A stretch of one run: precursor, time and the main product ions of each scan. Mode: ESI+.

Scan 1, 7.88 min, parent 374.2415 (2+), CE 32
# mz Relative
522.3009 41
521.3129 174
408.2270 79
356.2252 48
280.1306 51
263.1039 47
246.0785 40
242.1873 120
227.1757 85
199.1803 435
166.0863 40
135.2538 30
129.1023 529
120.0803 78
113.1529 33
110.0721 62
86.0964 999
85.0288 56
84.0809 136
72.0814 43
70.0654 41
69.0703 68
58.9210 33
53.0391 30

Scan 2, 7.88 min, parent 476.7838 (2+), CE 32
# mz Relative
760.4152 53
752.4039 82
751.3980 246
468.2715 45
467.7750 91
363.1651 81
335.6709 54
335.1689 308
276.1489 47
258.1446 43
235.1068 59
207.1129 129
201.1235 168
174.1309 85
173.1285 999
156.0768 100
147.1132 55
129.1019 71
128.1071 77
120.0813 63
110.0714 211
102.0546 43
101.0709 160
87.0557 66
86.0964 282
84.0809 59
84.0446 94
72.0808 51

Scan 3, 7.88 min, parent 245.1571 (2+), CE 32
# mz Relative
302.8129 68
260.2019 148
236.6539 226
236.1520 999
231.9718 83
231.0297 284
227.1464 164
220.8814 92
218.8694 168
217.9545 184
214.1588 78
213.9597 110
199.9454 104
194.1237 212
183.9461 69
183.9131 306
175.1190 103
165.1025 145
145.0853 121
120.0811 454
114.1026 274
113.0345 343
112.0871 107
86.0960 86
85.0647 76
81.0697 237
70.0652 506
67.0544 110

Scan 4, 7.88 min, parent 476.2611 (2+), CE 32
# mz Relative
752.3994 81
751.3992 289
467.7746 63
467.2544 38
389.2377 45
363.1664 74
335.1689 90
276.1504 45
258.1454 40
235.1084 59
207.1128 126
201.1236 179
174.1320 55
173.1286 999
147.1136 52
129.1020 62
128.1073 76
120.0812 60
110.0716 81
101.0710 151
87.0553 56
86.0964 235
84.0809 58
84.0444 74

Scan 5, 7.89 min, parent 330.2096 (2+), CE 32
# mz Relative
476.3536 100
312.1685 119
302.8157 85
297.8803 99
294.1606 78
253.1447 161
156.0777 179
151.1123 232
133.1007 160
123.1175 86
110.0716 525
109.1020 174
100.8947 62
85.0284 999
84.0809 132
67.0546 90
60.0812 156

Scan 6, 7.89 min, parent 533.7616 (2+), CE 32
# mz Relative
798.3689 110
515.2938 65
512.2380 378
511.7564 782
511.2493 999
490.2612 77
487.2992 68
458.2515 121
446.7320 157
374.1773 83
353.1684 61
240.1375 100
212.1418 71
201.1233 154
197.1653 172
185.1646 79
156.0773 176
136.0765 96
129.1027 131
120.0815 123
113.0711 62
110.0713 632
102.0551 76
101.0712 84
98.0963 241
86.0965 428
84.0809 143
84.0445 366

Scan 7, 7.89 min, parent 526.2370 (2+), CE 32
# mz Relative
675.3954 77
532.2607 61
517.7781 63
517.2778 66
511.2861 57
507.3152 54
504.7434 425
504.2443 999
439.7178 91
404.2279 54
302.7959 50
223.1480 47
221.1018 50
216.0985 54
201.1248 195
141.1021 53
136.0768 74
129.1025 215
120.0803 161
112.1113 88
110.0714 629
102.0538 90
101.0706 70
88.0396 52
87.0551 58
86.0965 439
84.0808 236
84.0446 243

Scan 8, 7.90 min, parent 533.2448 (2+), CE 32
# mz Relative
724.4164 135
676.6670 112
600.6318 95
523.7733 85
511.7530 594
511.2500 891
501.2451 85
487.2992 147
446.7285 119
313.1546 88
201.1228 156
185.1660 117
156.0774 216
136.0766 183
129.1022 227
129.0683 86
120.0813 171
116.0710 133
112.0873 107
110.0713 999
102.0552 99
101.0711 151
98.0968 140
88.0394 124
87.0552 107
86.0964 677
84.0804 260
84.0445 468

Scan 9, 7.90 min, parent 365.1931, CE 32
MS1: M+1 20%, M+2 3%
# mz Relative
365.1933 999
347.1826 34
110.0712 10

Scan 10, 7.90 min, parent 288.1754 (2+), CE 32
# mz Relative
541.2809 90
497.2945 82
462.3069 77
461.3020 355
415.2968 77
398.2760 114
397.2911 105
279.6663 84
271.1709 107
264.6405 124
250.1543 144
249.6515 529
247.6540 73
240.6474 113
231.6415 101
230.1367 107
227.1517 315
226.6495 999
218.1465 175
217.6435 509
209.1308 240
199.1469 93
110.0719 148
99.0080 143
87.0553 409
84.0809 188
81.0702 143
70.0292 121

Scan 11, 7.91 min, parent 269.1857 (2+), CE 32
# mz Relative
445.5705 47
441.3145 42
437.3055 57
260.6765 81
260.1785 395
259.6626 94
251.6740 291
251.1758 999
250.6570 56
242.1706 45
238.1860 143
237.1768 104
229.1819 328
221.1601 54
215.1828 74
202.1402 46
195.1283 59
183.1135 45
182.1420 221
181.1325 71
159.1407 58
114.1031 100
112.0864 73
84.0812 52
81.0697 64
70.0655 85
69.0702 62
55.0547 62

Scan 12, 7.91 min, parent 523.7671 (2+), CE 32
# mz Relative
831.4214 294
762.3828 309
523.7716 632
515.2585 421
514.7625 400
505.2941 296
480.2393 252
287.1372 267
216.0988 303
201.1258 277
188.1048 285
159.0920 482
153.0696 211
143.0824 204
136.0768 423
130.0677 202
129.1025 534
129.0666 302
120.0805 766
118.0863 248
112.0869 301
110.0718 999
102.0548 237
88.0392 271
87.0558 295
86.0966 709
84.0805 623
84.0448 791

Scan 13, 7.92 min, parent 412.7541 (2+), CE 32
# mz Relative
594.4181 198
412.7509 334
394.2321 696
301.1418 999
216.3093 190
203.1028 251
201.1264 167
129.1030 177
110.0713 474
102.0548 243
86.0963 487
84.0814 159
84.0445 342
74.0599 408
69.0699 144

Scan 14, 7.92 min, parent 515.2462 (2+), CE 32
# mz Relative
747.3683 145
746.3684 544
652.3558 113
651.8617 229
648.3075 173
647.3003 455
533.2736 133
532.2725 694
497.2765 181
482.2909 210
284.1237 224
256.1281 400
240.1331 234
239.1509 121
239.1014 119
212.1414 193
152.0710 117
148.0606 112
136.0760 148
130.0499 141
129.1026 453
120.0805 151
113.0709 115
110.0717 276
86.0964 193
84.0809 321
84.0444 268
72.0809 999

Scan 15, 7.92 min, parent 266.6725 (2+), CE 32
# mz Relative
314.2111 70
266.6707 211
258.1641 305
257.6673 999
249.1594 110
249.1019 62
248.6627 126
243.6658 96
237.9081 125
236.6437 142
235.1638 151
234.6643 466
226.1554 116
225.6571 91
215.6379 138
201.1231 68
199.1466 79
193.0848 95
190.1406 90
186.1226 64
120.0809 128
110.0706 74
109.0642 89
95.0854 65
84.0810 377
81.0699 164
69.0704 61
55.0543 77

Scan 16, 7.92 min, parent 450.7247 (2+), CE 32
# mz Relative
618.3257 98
617.3273 427
519.2590 71
518.2571 448
404.2329 90
403.2304 764
399.1969 76
398.6944 217
310.1786 86
287.1353 135
284.1233 123
274.1873 255
256.1278 301
251.1392 127
240.1369 69
239.1510 113
239.1016 142
212.1405 134
211.1082 64
187.1082 120
185.0563 71
157.0609 108
152.0710 124
140.0342 85
88.0395 103
87.0555 84
72.0809 999
70.0652 83

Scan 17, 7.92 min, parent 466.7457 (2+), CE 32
# mz Relative
831.4320 154
815.4011 222
703.3979 228
702.3901 732
629.3339 255
516.2401 278
408.2061 139
394.2099 414
351.1907 209
287.1392 279
269.1241 197
251.1149 144
231.0983 533
203.1025 999
185.0926 192
168.0654 174
159.0924 899
140.0705 330
132.0813 164
130.0659 239
118.0861 502
112.0876 130
102.0556 154
86.0966 157
84.0446 315
74.0601 657
72.0807 449
70.0653 176

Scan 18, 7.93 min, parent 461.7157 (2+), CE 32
# mz Relative
476.2130 90
461.7102 74
444.2678 33
440.2226 280
439.7206 999
418.1994 34
417.3133 44
404.2286 58
403.2291 116
375.7033 41
375.1986 174
274.1864 87
240.1349 32
239.1494 33
212.1399 61
84.0809 71
72.0809 81

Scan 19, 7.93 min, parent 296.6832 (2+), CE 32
# mz Relative
399.3024 44
299.0616 999
296.6790 69
288.1799 31
287.6775 108
283.0304 188
281.0511 204
279.1738 63
278.6716 106
269.6666 31
266.9987 38
265.0214 64
264.6729 83
256.1703 30
255.6698 118
246.6646 42
242.1744 59
241.6720 185
232.6668 48
225.0430 34
130.0502 76
84.0808 73
84.0443 122

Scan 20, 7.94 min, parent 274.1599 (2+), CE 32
# mz Relative
461.3000 278
368.1367 162
302.8254 198
265.6617 430
265.1553 655
260.9022 154
259.9060 214
256.6557 246
256.1507 539
251.6745 120
247.1430 302
242.6582 161
242.1504 307
233.1471 355
224.1414 166
215.1290 273
197.0413 149
187.0989 157
156.0765 313
153.0579 135
121.0283 312
110.0720 275
95.0852 180
86.5382 135
85.0283 999
83.6249 117
60.0808 161
60.0448 454

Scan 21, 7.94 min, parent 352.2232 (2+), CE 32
# mz Relative
342.6944 155
334.2370 314
301.7018 253
295.1505 167
292.6931 173
278.6939 178
256.1855 121
236.1654 332
207.0061 124
156.0742 147
142.6910 119
135.9593 143
121.1010 115
110.0716 999
102.0550 167
93.6341 124
86.0955 124
84.0807 195
81.0696 187
59.3448 105
56.1283 111

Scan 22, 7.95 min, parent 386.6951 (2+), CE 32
# mz Relative
385.1701 104
367.1606 102
357.1752 73
346.6665 64
337.6607 107
323.1730 76
313.1850 70
298.1398 275
290.1246 70
265.6329 94
257.1188 150
254.1498 128
248.1137 133
243.1321 281
242.1545 92
241.1189 215
240.0972 63
213.1234 150
210.0877 90
197.1286 469
169.1336 116
156.1018 104
141.0662 79
132.1020 472
129.0660 159
101.0710 370
86.0965 837
84.0444 999

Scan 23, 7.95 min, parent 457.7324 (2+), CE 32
# mz Relative
632.3434 128
631.3412 595
533.2751 89
532.2726 453
405.7031 150
403.2300 375
310.1757 82
287.1349 148
284.1233 146
279.1348 72
274.1872 108
256.1284 327
251.1399 109
240.1357 90
239.1031 151
229.1188 110
212.1398 167
211.1078 111
201.1237 131
183.1131 74
157.0610 104
152.0708 109
140.0344 77
113.0709 73
88.0393 104
87.0552 76
72.0809 999
70.0653 91

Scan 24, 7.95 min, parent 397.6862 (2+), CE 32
# mz Relative
637.2883 142
620.2648 65
611.2773 66
554.2557 151
537.2254 64
524.2037 64
498.1913 64
463.2343 76
441.1702 91
389.1748 65
376.1940 82
375.6914 304
374.6794 73
367.1789 141
319.1490 124
318.1406 62
310.6372 65
310.1415 66
213.1237 131
197.1283 142
169.1339 108
156.1020 240
132.1020 210
112.1124 113
101.0709 121
98.0966 60
86.0965 999
84.0445 199

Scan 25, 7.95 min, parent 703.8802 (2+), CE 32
# mz Relative
1145.6023 98
1144.6349 148
1032.5363 87
1031.5253 94
904.4821 86
903.4780 210
703.8783 999
572.8151 88
517.3651 105
332.1927 183
276.1341 192
263.1390 474
261.1562 111
259.0978 90
242.1495 152
235.1442 742
231.0973 114
185.1643 91
165.1021 173
147.0760 103
136.0757 828
131.1178 91
130.0503 112
129.1023 524
120.0808 422
110.0716 152
102.0548 107
101.0709 87

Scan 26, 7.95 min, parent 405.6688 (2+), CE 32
# mz Relative
384.1755 275
383.6740 903
375.1613 89
366.1467 41
327.6334 243
327.1316 999
319.1187 37
318.6196 197
318.1263 98
312.1248 41
309.1244 33
305.1237 71
304.6218 382
304.1280 107
295.6190 37
289.6159 56
279.1351 44
263.1009 46
254.0973 101
240.5963 67
240.1000 235
239.0932 49
231.0943 80
225.5927 66
225.0946 233
168.5527 33
86.0965 276
84.0444 62

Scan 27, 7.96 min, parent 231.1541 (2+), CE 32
# mz Relative
426.2628 92
222.6510 402
222.1490 999
217.0338 293
213.6452 315
213.1434 734
203.0175 111
200.1548 106
199.0220 171
193.1286 102
192.1204 223
183.9117 112
171.1143 183
159.0146 80
143.0857 87
131.0849 173
130.0862 144
119.0872 86
109.0648 175
105.0338 119
97.0651 83
93.0701 99
86.0962 164
84.9598 116
84.0808 796
81.0696 244
72.0814 83
67.0543 112

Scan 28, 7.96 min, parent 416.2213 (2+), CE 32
# mz Relative
696.3442 196
511.2725 88
510.2693 365
482.2739 179
397.1836 387
369.1862 93
348.6750 159
343.6824 92
335.1779 118
334.6794 449
304.1651 81
303.1664 236
287.1396 159
241.0828 105
187.0865 221
170.0604 79
159.0919 999
132.1025 82
132.0805 104
130.0658 300
118.0863 736
115.0866 140
112.0869 183
102.0551 110
86.0965 384
84.0445 359
72.0809 711
70.0652 195

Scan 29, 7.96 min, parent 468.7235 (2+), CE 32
# mz Relative
647.3370 42
621.3397 76
565.8251 166
548.2679 71
509.2809 39
463.5853 45
447.2292 220
446.7286 628
444.7613 49
419.2242 56
382.7091 39
382.2074 127
276.1346 126
259.1069 50
240.1342 114
234.1093 58
212.1398 51
197.1283 44
186.1238 88
165.1024 193
147.0764 55
130.0498 46
129.1023 477
120.0809 999
86.0964 134
84.0808 170
84.0445 59
72.0809 118

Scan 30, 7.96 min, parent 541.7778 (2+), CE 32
# mz Relative
784.4246 96
541.7787 114
520.2828 413
519.7834 999
511.2740 105
510.7782 153
486.2675 94
460.2543 137
440.2141 82
373.1955 75
369.1770 146
349.2056 92
266.1621 188
255.1336 203
251.1503 66
248.1499 67
228.1411 79
227.1390 869
221.1121 71
209.1284 157
169.1327 66
167.1178 66
129.1025 246
114.0552 114
112.1122 312
110.0714 737
86.0966 273
84.0808 136

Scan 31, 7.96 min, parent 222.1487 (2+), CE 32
# mz Relative
227.0228 93
225.0429 999
224.9917 33
213.1438 122
207.0312 71
84.0810 115
81.0703 49
55.0546 34

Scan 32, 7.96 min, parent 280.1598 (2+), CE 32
# mz Relative
454.2620 104
426.2766 219
409.2684 92
408.2673 308
299.0640 200
280.1582 129
271.6570 276
271.1550 999
262.1488 297
257.6564 72
257.1571 106
248.1528 220
241.1245 82
239.1460 165
234.1568 140
225.1513 125
221.0204 169
219.1317 75
204.6362 122
195.6310 151
181.6323 102
150.0255 74
110.0719 131
106.0498 182
104.1067 191
88.0395 104
81.0697 79
60.0445 680

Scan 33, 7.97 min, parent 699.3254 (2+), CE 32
# mz Relative
1141.5710 107
1113.5754 58
917.4529 123
916.9519 71
851.7973 74
851.4596 184
851.1190 223
808.4344 89
699.3357 107
692.6877 67
677.8316 457
677.3320 945
662.3279 64
639.8193 65
460.2816 133
261.1610 64
234.1681 69
233.1653 152
228.0978 75
213.0981 447
201.1237 221
159.0919 120
136.0760 62
132.1015 84
129.1020 82
120.0809 276
110.0714 999
101.0711 126

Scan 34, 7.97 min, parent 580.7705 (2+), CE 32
# mz Relative
851.4136 103
850.4172 303
822.4211 129
684.2716 103
641.2830 112
640.2800 501
623.2531 58
612.2883 80
550.2733 45
549.7722 81
526.2375 98
425.7090 43
412.2158 46
411.7154 142
391.1657 77
369.1695 140
355.1718 49
320.6426 88
267.1341 240
255.1086 44
249.1245 124
183.1484 55
129.1023 57
121.0844 84
120.0812 999
113.0715 48
110.0715 47
86.0965 86

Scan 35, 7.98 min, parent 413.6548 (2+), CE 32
# mz Relative
567.1512 77
493.1459 156
391.6595 116
383.1431 100
382.6492 113
382.1329 220
348.1083 90
334.1111 144
326.6089 142
326.1152 298
325.0973 116
312.1117 106
301.1421 137
269.0321 79
262.0827 162
248.0852 91
247.0790 174
243.1348 95
239.0805 160
233.0803 367
224.5686 75
197.1292 184
132.1021 233
112.1122 110
110.0713 97
101.0714 199
86.0965 999
84.0444 416

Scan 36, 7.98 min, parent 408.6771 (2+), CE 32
# mz Relative
794.3665 89
751.3856 212
750.3749 801
637.2960 349
557.1493 91
509.2257 120
408.6782 227
401.0944 123
387.1836 276
386.6826 999
386.1652 103
377.1364 137
368.6246 116
367.1566 193
338.1321 278
330.1355 145
329.6248 130
329.1098 95
321.1021 130
292.1547 382
279.0765 194
265.0792 164
197.1290 97
166.0857 116
165.0772 96
101.0704 99
86.0965 611
84.0444 391

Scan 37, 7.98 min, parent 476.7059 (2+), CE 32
# mz Relative
576.8096 154
515.3126 159
476.7107 200
472.7653 135
464.9082 111
455.2112 307
454.7120 918
446.2016 97
390.6946 158
390.1894 602
381.6810 174
381.1861 298
360.6713 219
360.1730 737
338.6545 201
335.1652 128
329.1518 183
328.1488 138
156.0768 361
147.0769 104
129.1022 550
120.0808 707
110.0715 999
86.0965 344
84.0808 496
84.0444 269
72.0807 148
70.0654 147

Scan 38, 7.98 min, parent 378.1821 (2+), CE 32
# mz Relative
385.1733 51
367.1573 66
357.1732 57
338.1525 62
337.6612 130
323.1705 72
308.1605 74
298.1389 166
290.1252 107
281.1206 68
254.1501 94
248.1123 52
243.1329 253
241.1181 180
216.0985 51
213.1232 137
210.0873 84
197.1290 556
169.1333 145
156.1030 74
141.0663 81
132.1022 268
129.0656 83
113.0706 62
112.1130 55
101.0711 154
86.0965 950
84.0446 999

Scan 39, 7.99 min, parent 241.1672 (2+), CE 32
# mz Relative
354.2474 165
353.2435 999
336.2287 99
335.2338 595
309.2523 299
243.0189 101
232.1614 123
229.0024 235
227.9383 130
227.0219 139
224.1656 444
223.1581 225
210.1679 215
201.9224 92
183.9122 350
156.1027 127
129.0909 296
111.0808 462
105.0337 265
93.0701 498
86.0967 256
84.0808 559
83.0857 417
81.0696 127
69.0695 100
67.0542 140
55.0546 193
55.0179 109

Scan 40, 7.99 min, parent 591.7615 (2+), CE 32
# mz Relative
645.2258 35
591.7661 36
570.2679 494
569.7669 999
561.2544 38
548.2460 41
538.7722 34
519.7465 34
519.2441 71
392.1150 35
136.0754 47
129.1016 44
120.0814 114
110.0713 83
86.0965 75
84.0808 32
84.0449 38

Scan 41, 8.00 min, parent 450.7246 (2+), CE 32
# mz Relative
617.3281 89
518.2619 67
433.2844 188
432.2743 999
419.8440 54
414.2622 152
404.2799 87
403.2324 144
338.1531 46
334.1985 59
322.2026 86
320.1867 320
304.1898 51
302.1754 97
274.1858 122
256.1269 56
206.1178 162
192.1035 115
169.1339 63
112.5805 69
112.5620 80
110.0714 123
86.0964 80
84.0801 49
81.0705 49
72.0811 236
70.0648 60
69.0695 59

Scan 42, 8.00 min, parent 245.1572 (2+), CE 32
# mz Relative
260.2010 156
236.6536 226
236.1521 999
227.6478 56
227.1466 170
215.1314 73
214.1600 129
207.1308 82
206.1238 75
205.1519 50
194.1231 182
183.9133 75
175.1187 160
165.1019 121
158.0936 65
152.0948 51
145.0849 115
132.0788 56
120.0810 143
114.1026 281
112.0873 150
109.0648 93
87.0796 117
86.0964 71
86.0714 55
85.0647 63
81.0701 210
70.0653 264

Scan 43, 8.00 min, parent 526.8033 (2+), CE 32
# mz Relative
711.3697 28
526.8034 999
518.2981 317
517.7980 731
509.3057 53
508.7867 35
505.2516 31
504.7572 38
504.2426 32
461.7565 101
461.2553 256
351.6989 56
343.1832 40
314.1850 102
287.1788 44
257.6398 35
222.6556 66
201.1250 41
175.1191 68
158.0925 28
115.0860 33
112.0871 41
110.0716 108
98.0961 38
86.0964 71
84.0808 28
84.0445 48
81.0697 29

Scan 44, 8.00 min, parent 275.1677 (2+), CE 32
# mz Relative
435.2802 379
390.2715 108
389.2747 168
266.6727 155
266.1722 247
265.6705 999
260.9004 170
252.1756 108
251.6744 359
245.6490 392
244.6475 219
237.1468 261
236.6448 984
236.5956 109
226.1329 129
223.1464 226
222.6458 688
214.1422 208
213.6407 921
212.1373 290
208.6478 162
199.6433 184
195.1424 127
186.1384 129
87.0554 463
84.0805 142
70.0650 205
60.0442 116

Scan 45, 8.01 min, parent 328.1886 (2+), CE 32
# mz Relative
436.2819 32
418.2710 23
328.1913 999
319.6853 61
319.1837 147
305.6875 230
305.2663 25
305.1863 625
296.6802 133
296.1809 292
282.6858 79
282.1832 221
274.1776 25
273.6766 138
273.1782 305
269.1375 22
264.6696 29
264.1735 94
255.1655 40
250.1757 31
156.0761 36
131.0484 33
125.0961 62
110.0716 172
107.0495 25
103.0541 52
97.1003 25
85.0285 28

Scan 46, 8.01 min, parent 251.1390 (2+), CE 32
# mz Relative
251.1371 999
242.1343 208
236.9918 261
228.6384 132
228.1365 519
221.1301 80
219.1316 87
218.9802 213
213.0997 57
206.9808 384
205.1347 66
205.0163 66
194.0882 77
188.9699 214
185.0826 79
171.5863 54
171.0857 255
162.0806 48
156.0784 102
152.0763 150
151.0688 108
148.0829 170
129.0728 76
110.0707 171
99.0805 67
81.0341 51
76.0395 49
71.0858 49

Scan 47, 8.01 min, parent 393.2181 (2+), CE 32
# mz Relative
459.2189 645
384.7159 197
384.2144 503
375.7081 290
375.2099 780
311.8086 190
311.0807 180
304.1625 221
286.1494 215
259.0827 997
243.1031 715
225.0915 238
175.1184 999
172.1322 152
135.1169 226
121.1009 207
116.0707 195
110.0714 235
95.0860 183
90.0331 146
86.0961 156
84.0810 191
84.0445 206
81.0703 133
75.2795 149
70.0652 167
57.3030 131

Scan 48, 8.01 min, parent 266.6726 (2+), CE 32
# mz Relative
266.6723 250
258.1671 268
257.6664 999
253.0618 91
250.6060 240
248.6618 138
237.9086 287
236.6435 192
235.1673 159
234.6642 453
226.1592 100
225.6570 125
215.6372 169
163.8222 85
120.2408 85
120.0812 540
114.0910 148
110.0706 136
93.0696 118
84.0802 330
81.0697 136
69.8568 83
68.9513 88
66.7265 78

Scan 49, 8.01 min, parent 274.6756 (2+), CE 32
# mz Relative
461.3023 81
435.2857 116
389.2805 101
328.2295 57
274.6751 999
266.1729 122
265.6703 606
265.1656 58
260.9042 164
252.1758 76
251.6725 205
245.6494 189
244.6541 66
236.6440 384
232.1398 81
232.0834 69
222.6472 297
213.6427 227
208.6500 70
199.6432 115
175.1187 75
167.0352 120
129.1037 60
121.0291 64
87.0552 117
70.0653 135
68.0895 65
60.0451 159

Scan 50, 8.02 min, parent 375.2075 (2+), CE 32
# mz Relative
593.2943 22
418.2541 17
415.1831 24
375.2059 999
366.6992 31
366.2022 63
358.1690 34
345.1771 19
318.1378 13
304.1629 16
299.1993 14
218.1537 13
197.1267 10
175.1200 63
158.0927 34
156.0775 12
143.0868 11
116.0698 21
113.0706 10
112.0876 47
110.0707 15
102.0552 12
95.0609 11
93.0694 11
86.0958 28
85.0280 28
84.0437 12
70.0653 81

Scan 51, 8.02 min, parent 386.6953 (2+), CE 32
# mz Relative
449.1811 55
357.1726 63
338.1453 113
302.8013 60
298.1414 122
265.6352 65
257.1235 87
254.1460 88
254.0822 66
243.1314 106
241.1195 74
240.0987 62
197.1282 244
176.3133 49
169.1321 59
156.1033 99
141.0666 148
132.1025 489
129.0663 140
101.0709 265
98.8482 48
86.0964 999
84.0444 754
72.8727 46

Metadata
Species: Homo sapiens
Instrument: Thermo Q Exactive HF-X Orbitrap
Preparation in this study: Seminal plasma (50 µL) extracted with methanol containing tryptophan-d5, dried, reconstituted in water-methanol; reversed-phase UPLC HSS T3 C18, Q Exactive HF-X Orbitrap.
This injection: birth outcome: Not-live birth; clinical group: low semen quality; material: seminal plasma; seminal quality: LSQ
Study: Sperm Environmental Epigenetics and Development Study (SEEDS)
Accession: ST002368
